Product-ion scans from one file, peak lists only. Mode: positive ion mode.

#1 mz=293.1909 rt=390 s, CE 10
mass  Int.
123.1165  1
193.1383  19
293.1909  100

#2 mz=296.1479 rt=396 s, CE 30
mass  Int.
70.0285  91
70.0649  72
74.0234  35
112.0867  15
115.0864  8
120.0806  100
121.0839  7
130.0649  7
157.1082  11
173.0919  71
189.1021  6
218.0811  8
235.1077  26
245.1284  7
254.1611  6
270.1449  6
287.1503  57
288.1538  7

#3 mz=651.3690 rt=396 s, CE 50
mass  Int.
138.0524  12
154.0862  64
167.0916  6
171.1128  7
172.0968  11
193.0946  17
196.1445  7
197.1284  13
224.1131  10
237.1208  17
252.1318  7
254.1475  7
280.1267  6
308.1579  37
322.1736  6
336.1894  9
363.2002  6
364.1840  49
381.2107  62
389.2160  7
393.2108  40
407.2263  100
408.2299  10
436.2528  30
450.2684  14
462.2680  13
467.2952  15
479.2955  38
480.2791  15
493.3105  6
505.3109  15
523.3209  6
595.3421  9
607.3424  15
633.3579  6
651.3690  45

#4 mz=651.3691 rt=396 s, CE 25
mass  Int.
154.0860  2
172.0965  2
184.0729  1
197.1282  1
215.1389  2
651.3688  100

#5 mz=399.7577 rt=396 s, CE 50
mass  Int.
110.0965  7
118.0862  6
126.0913  4
153.1022  16
154.0862  100
155.0896  8
171.1128  15
172.0968  7
184.1206  7
196.1445  20
197.1284  20
214.1550  5

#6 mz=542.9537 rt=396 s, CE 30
mass  Int.
70.0267  31
84.0423  22
84.0787  17
86.0944  100
87.0533  45
88.0373  25
101.0690  47
120.0789  49
129.1004  22
144.0749  21
172.0700  44
225.0968  13
242.1486  13
296.1342  12
319.1388  25
322.1680  27
327.6520  17
336.1655  64
336.6672  22
357.6868  38
358.1883  15
363.1706  18
371.6842  69
372.1858  26
377.7007  18
414.2291  19
417.2197  21
428.2263  21
436.7398  15
492.2558  23
531.2633  70
531.6040  12
532.2666  18
537.2770  24
537.6122  20
542.9532  27

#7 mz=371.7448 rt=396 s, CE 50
mass  Int.
82.0652  4
110.0601  4
126.0914  5
153.1023  19
154.0863  100
155.0895  7
171.1128  24
172.0968  6
184.1206  15
196.1445  18
197.1285  10
214.1550  5

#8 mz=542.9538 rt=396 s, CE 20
mass  Int.
86.0944  1
172.0699  1
319.1388  1
336.1651  1
371.6843  3
372.1859  1
386.7060  1
414.2295  1
417.2195  1
428.2266  4
428.7279  2
443.2484  1
478.7646  1
483.7430  1
492.2559  4
492.7576  2
504.9393  1
531.2653  3
531.6059  1
531.9386  1
532.2693  1
536.9487  1
537.2782  10
537.6124  8
537.9464  3
538.2813  1
542.9534  100

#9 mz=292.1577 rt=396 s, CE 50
mass  Int.
55.0541  5
56.9647  9
60.0807  6
75.0262  100
84.9596  6
85.0283  22
103.0575  17

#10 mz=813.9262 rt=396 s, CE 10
mass  Int.
813.9254  100

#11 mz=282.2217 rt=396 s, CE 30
mass  Int.
56.9646  1
57.0697  1
84.9596  1
89.0596  3
120.0807  1
133.0856  1
134.0963  5
208.8834  1
210.1277  1
211.1356  3
230.9808  1
231.8994  2
236.8783  1
282.2216  100

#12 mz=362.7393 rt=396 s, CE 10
mass  Int.
172.0968  1
299.2077  1
321.2095  1
353.7345  3
354.2322  1
356.8939  1
357.2267  1
362.7395  100

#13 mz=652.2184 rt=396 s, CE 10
mass  Int.
652.2178  100

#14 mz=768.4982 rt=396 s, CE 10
mass  Int.
768.4978  100

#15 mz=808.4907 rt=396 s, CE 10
mass  Int.
808.4902  100

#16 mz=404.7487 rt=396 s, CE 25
mass  Int.
154.0862  23
155.0895  2
171.1128  4
172.0968  19
173.1001  1
197.1285  10
214.1552  2
215.1390  37
216.1425  3
232.1656  7
254.1474  5
289.1695  10
310.6906  15
311.1920  4
319.2040  3
374.2224  25
374.7238  8
375.2255  2
386.7382  2
395.7434  17
396.2371  13
396.7372  4
404.7486  100

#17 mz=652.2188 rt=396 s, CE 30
mass  Int.
155.0428  5
253.0433  12
270.0697  62
271.0537  4
307.1379  6
308.1217  7
333.1532  27
339.0910  6
367.0857  7
368.0704  16
385.0965  29
405.1380  100
406.1415  8
520.1649  28
538.1753  32
563.2067  15
635.1916  42
636.1949  6
652.2180  54

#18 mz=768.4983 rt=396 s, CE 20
mass  Int.
367.2345  1
768.4978  100

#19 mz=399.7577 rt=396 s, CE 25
mass  Int.
154.0862  44
171.1127  63
172.0968  19
172.1161  4
196.1444  11
197.1285  10
214.1550  11
251.1733  11
305.2187  6
306.1910  7
314.7047  7
327.2207  13
327.7119  20
328.2141  8
336.2260  100
336.7275  32
337.2290  5
342.2021  6
354.2260  13
354.7275  4
366.2499  5
367.2333  7
384.2605  5
390.7525  24
391.2458  19
391.7462  6
399.7577  84

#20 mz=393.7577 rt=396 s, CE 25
mass  Int.
154.0862  49
171.1128  26
172.0968  64
173.1002  5
197.1285  5
214.1551  7
215.1390  21
232.1656  10
269.1734  15
290.6945  12
299.6997  100
300.2012  29
300.7026  4
354.2262  4
363.2314  17
363.7330  6
367.2335  4
375.7473  5
384.2606  8
384.7526  38
385.2528  16
393.7578  12

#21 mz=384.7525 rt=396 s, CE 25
mass  Int.
104.1070  6
154.0862  37
171.1128  8
172.0968  38
184.0733  6
215.1389  5
260.1680  4
281.6891  7
290.6945  100
291.1960  28
354.2260  21
354.7275  8
366.2500  4
375.7472  38
376.2488  15
384.7524  13

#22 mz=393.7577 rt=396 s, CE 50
mass  Int.
110.0965  4
126.0914  4
144.1019  5
153.1024  12
154.0862  100
155.0894  7
171.1128  17
172.0968  8
184.1206  10
196.1445  16
197.1285  16
214.1551  5
215.1390  6

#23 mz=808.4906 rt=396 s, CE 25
mass  Int.
184.0728  1
808.4903  100

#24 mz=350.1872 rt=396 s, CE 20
mass  Int.
74.0603  13
86.0966  100
87.1000  4
132.1021  71
233.1497  6
249.0983  10
267.1089  18
323.1713  5

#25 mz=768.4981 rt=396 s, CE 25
mass  Int.
154.0858  2
214.1549  5
215.1386  2
367.2336  8
384.2600  4
385.2437  1
537.3393  1
554.3660  2
768.4975  100

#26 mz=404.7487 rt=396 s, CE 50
mass  Int.
82.0652  4
110.0601  5
110.0965  5
126.0914  6
153.1022  8
154.0863  100
155.0895  7
171.1128  14
172.0968  7
196.1444  6
197.1285  16
215.1390  5

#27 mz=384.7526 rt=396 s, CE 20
mass  Int.
104.1071  5
154.0863  19
171.1128  7
172.0969  42
184.0734  4
290.6945  83
291.1961  22
354.2261  47
354.7276  16
367.3358  5
375.7473  84
376.2488  32
376.7513  6
384.7525  100

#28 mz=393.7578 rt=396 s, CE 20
mass  Int.
154.0863  16
171.1128  13
172.0969  46
173.1003  3
215.1390  8
232.1656  7
269.1734  5
290.6944  4
299.6997  68
300.2013  20
308.2132  4
354.2261  4
363.2315  45
363.7330  16
375.7474  4
384.7527  83
385.2541  33
385.7556  7
393.7578  100

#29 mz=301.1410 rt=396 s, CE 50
mass  Int.
51.9399  9
55.0543  25
55.9344  16
56.9648  100
57.0699  18
62.0600  8
67.0542  17
69.0700  16
70.0652  30
71.0854  8
72.0808  57
79.0541  11
81.0700  30
84.0443  11
84.0808  36
84.9597  53
86.0965  73
89.0597  20
91.0542  14
93.0697  11
95.0854  14
102.9701  16
105.0698  13
106.0651  30
120.9806  11
124.0392  8
134.9962  9
148.9433  8
165.9235  10
176.9381  22
190.9534  16
194.9486  9
208.8830  11
226.8936  24
228.9002  17
246.9107  31

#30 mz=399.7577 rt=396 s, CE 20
mass  Int.
154.0862  5
171.1128  16
172.0969  3
214.1551  2
251.1733  2
314.7048  2
327.2210  2
327.7116  3
336.2261  33
336.7277  11
337.2290  2
354.2259  2
390.7526  13
391.2498  7
391.7475  2
399.7578  100

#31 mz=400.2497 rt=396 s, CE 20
mass  Int.
154.0863  12
171.1127  4
172.0968  65
173.1003  4
215.1390  3
264.1811  3
318.7076  3
327.7128  44
328.2145  14
336.2264  3
336.7176  13
337.2193  4
391.2444  16
391.7462  6
400.2499  100

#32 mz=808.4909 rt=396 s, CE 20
mass  Int.
808.4904  100

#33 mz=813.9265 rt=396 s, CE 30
mass  Int.
80.9443  6
84.0773  16
110.0678  6
120.0775  62
129.0990  100
172.0686  59
180.1102  15
184.0702  10
225.0954  9
274.1162  7
276.1681  17
291.1424  8
296.1330  9
302.1108  7
303.1748  7
319.1376  70
320.1407  8
343.1741  8
417.2185  10
517.2382  6
531.2620  21
534.2651  21
547.2955  12
643.3301  9
644.3456  21
654.8593  21
655.3607  13
728.3940  7
740.8907  7
742.3629  7
749.8966  7
772.4058  14
796.9034  8
805.4135  31
805.9152  21
813.9262  82

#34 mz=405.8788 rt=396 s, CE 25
mass  Int.
60.0447  6
74.0603  24
84.0446  5
84.0810  9
86.0966  100
87.1000  5
110.0714  8
129.1024  57
187.1442  4
201.1235  5
218.1500  30
240.1344  9
251.1502  5
329.1820  4
347.1924  5
368.1563  15

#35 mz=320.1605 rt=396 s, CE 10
mass  Int.
70.0652  7
217.1335  6
223.1076  6
231.0550  1
245.1284  23
246.1316  2
255.8746  1
278.8531  1
279.0398  2
279.9103  1
296.8631  19
297.0495  3
297.9218  3
314.8740  6
315.9318  1
320.1603  100

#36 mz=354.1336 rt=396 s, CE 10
mass  Int.
353.1198  1
353.2192  1
353.2674  1
353.3217  1
354.1336  100
354.2257  5
354.3366  3
354.3726  2

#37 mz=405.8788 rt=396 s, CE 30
mass  Int.
56.0497  4
60.0447  7
74.0603  29
84.0446  7
84.0810  19
86.0967  100
87.1000  5
110.0715  20
129.1024  80
130.1056  4
189.0870  5
201.1234  8
218.1500  34
223.1554  4
240.1342  13
249.0982  5
251.1504  9
267.1087  6
329.1820  5
333.1536  6
347.1919  4
350.1459  5
368.1565  22

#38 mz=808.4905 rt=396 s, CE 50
mass  Int.
138.0524  10
154.0861  8
166.0709  5
193.0946  18
207.1102  6
224.1130  11
237.1209  16
252.1316  7
254.1474  7
278.1475  8
292.1628  6
297.1893  16
308.1579  35
322.1738  7
336.1894  7
351.2003  9
363.2003  7
364.1839  21
381.2103  10
382.1941  6
406.2422  19
407.2257  30
424.2527  22
449.2845  11
450.2321  6
450.2688  12
467.2954  28
478.2634  11
490.3000  6
534.2895  26
577.3313  12
594.3583  7
620.3756  6
637.4015  14
790.4797  20
808.4903  100

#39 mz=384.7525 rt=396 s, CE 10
mass  Int.
172.0968  1
354.2260  2
354.7279  1
375.7473  6
376.2489  2
384.7527  100

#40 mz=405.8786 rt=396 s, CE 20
mass  Int.
60.0446  5
74.0603  18
86.0966  100
87.1000  5
129.1024  37
218.1499  22
240.1343  6
274.1580  5
347.1924  7
368.1563  8

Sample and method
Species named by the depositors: Homo sapiens
Dataset: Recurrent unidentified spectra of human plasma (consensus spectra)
